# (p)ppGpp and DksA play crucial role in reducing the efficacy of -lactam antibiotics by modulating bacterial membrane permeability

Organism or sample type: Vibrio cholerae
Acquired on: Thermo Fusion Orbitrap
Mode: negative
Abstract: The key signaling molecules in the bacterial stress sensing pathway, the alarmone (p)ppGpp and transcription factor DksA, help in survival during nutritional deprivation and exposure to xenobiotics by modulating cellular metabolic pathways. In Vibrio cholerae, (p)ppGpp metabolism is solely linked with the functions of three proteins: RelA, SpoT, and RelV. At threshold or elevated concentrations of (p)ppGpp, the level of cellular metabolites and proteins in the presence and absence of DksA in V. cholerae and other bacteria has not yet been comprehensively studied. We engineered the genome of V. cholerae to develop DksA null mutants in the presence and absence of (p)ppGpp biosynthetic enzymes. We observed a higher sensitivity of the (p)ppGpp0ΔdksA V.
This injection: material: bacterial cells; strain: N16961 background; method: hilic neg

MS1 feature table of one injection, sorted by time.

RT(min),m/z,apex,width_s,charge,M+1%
6.34,294.928,9.4e3,9,-,-
6.34,342.984,8.6e3,14,-,-
6.34,178.940,8.6e3,9,-,-
6.34,617.029,7.9e3,7,-,-
6.34,178.884,7.9e3,7,-,-
6.34,241.012,7.6e3,11,-,-
6.34,266.979,7.4e3,7,-,-
6.34,95.025,6.8e3,50,-,-
6.34,494.930,6.6e3,9,-,-
6.37,611.145,6.0e4,9,1,25
6.37,507.979,5.7e4,9,-,-
6.37,98.974,3.8e4,14,-,-
6.37,643.913,2.8e4,9,-,-
6.37,670.033,2.7e4,7,-,-
6.37,572.055,2.2e4,7,-,-
6.37,805.965,1.6e4,7,-,-
6.37,305.571,1.1e4,9,-,-
6.37,258.183,1.0e4,14,-,-
6.37,164.957,6.2e3,32,-,-
6.40,429.105,5.1e4,7,-,-
6.40,545.936,4.3e4,9,-,-
6.40,174.088,4.3e4,9,-,-
6.40,410.003,3.7e4,7,-,-
6.40,131.082,3.1e4,9,-,-
6.40,291.084,3.1e4,16,-,-
6.40,258.039,2.4e4,11,-,-
6.40,707.989,2.2e4,7,-,-
6.40,334.008,2.2e4,7,-,-
6.40,741.889,2.1e4,7,-,-
6.40,779.845,1.9e4,7,-,-
6.40,296.052,1.9e4,7,-,-
6.40,512.034,1.9e4,7,-,-
6.40,287.981,1.7e4,9,-,-
6.40,140.012,1.7e4,7,-,-
6.40,152.996,1.5e4,7,-,-
6.40,431.985,1.5e4,7,-,-
6.40,843.921,1.2e4,7,-,-
6.40,272.066,1.1e4,7,-,-
6.40,298.010,1.1e4,7,-,-
6.40,877.822,7.9e3,7,-,-
6.40,385.066,6.8e3,12,-,-
6.40,531.242,6.7e3,7,-,-
6.40,135.031,5.3e3,7,-,-
6.43,558.182,2.9e4,7,-,-
6.43,485.914,2.7e4,9,-,-
6.43,583.891,2.5e4,9,-,-
6.43,681.868,2.1e4,9,-,-
6.43,234.901,1.3e4,18,-,-
6.43,469.941,1.1e4,7,-,-
6.43,196.945,1.1e4,30,-,-
6.43,817.801,1.1e4,5,-,-
6.43,373.210,9.3e3,14,-,-
6.43,612.892,9.2e3,14,-,-
6.43,719.824,8.9e3,7,-,-
6.43,246.950,7.1e3,27,-,-
6.43,567.917,6.8e3,7,-,-
6.43,270.003,6.4e3,34,-,-
6.43,212.981,5.5e3,11,-,-
6.46,289.116,5.0e4,7,-,-
6.46,178.973,4.9e4,35,-,-
6.46,214.892,3.5e4,21,-,-
6.46,180.931,1.9e4,32,-,-
6.46,498.161,1.4e4,7,-,-
6.46,349.054,1.2e4,7,-,-
6.46,684.748,1.2e4,14,-,-
6.46,666.821,1.1e4,16,-,-
6.46,198.918,1.1e4,20,-,-
6.46,764.798,9.5e3,12,-,-
6.46,596.138,9.4e3,7,-,-
6.46,380.062,8.5e3,9,-,-
6.46,252.039,8.5e3,12,-,-
6.46,390.294,6.5e3,41,-,-
6.46,234.158,5.9e3,51,-,-
6.46,123.009,5.4e3,48,-,-
6.46,568.844,5.3e3,16,-,-
6.46,748.824,5.3e3,12,-,-
6.46,112.999,5.0e3,18,-,-
6.49,466.812,5.0e4,14,-,-
6.49,314.906,3.5e4,37,-,-
6.49,352.862,3.0e4,25,-,-
6.49,602.746,2.9e4,11,-,-
6.49,586.772,2.0e4,12,-,-
6.49,738.678,1.6e4,11,-,-
6.49,548.816,1.5e4,21,-,-
6.49,312.869,1.4e4,23,-,-
6.49,523.245,1.4e4,9,-,-
6.49,350.825,1.2e4,18,-,-
6.49,722.704,1.1e4,11,-,-
6.49,760.660,1.0e4,11,-,-
6.49,836.654,8.2e3,12,-,-
6.49,151.040,6.0e3,55,-,-
6.49,334.851,5.2e3,14,-,-
6.52,318.131,5.4e4,9,-,-
6.52,504.768,4.1e4,12,-,-
6.52,178.072,3.5e4,7,-,-
6.52,154.928,2.4e4,30,-,-
6.52,640.702,2.4e4,11,-,-
6.52,450.838,2.0e4,14,-,-
6.52,488.794,2.0e4,14,-,-
6.52,624.727,1.8e4,9,-,-
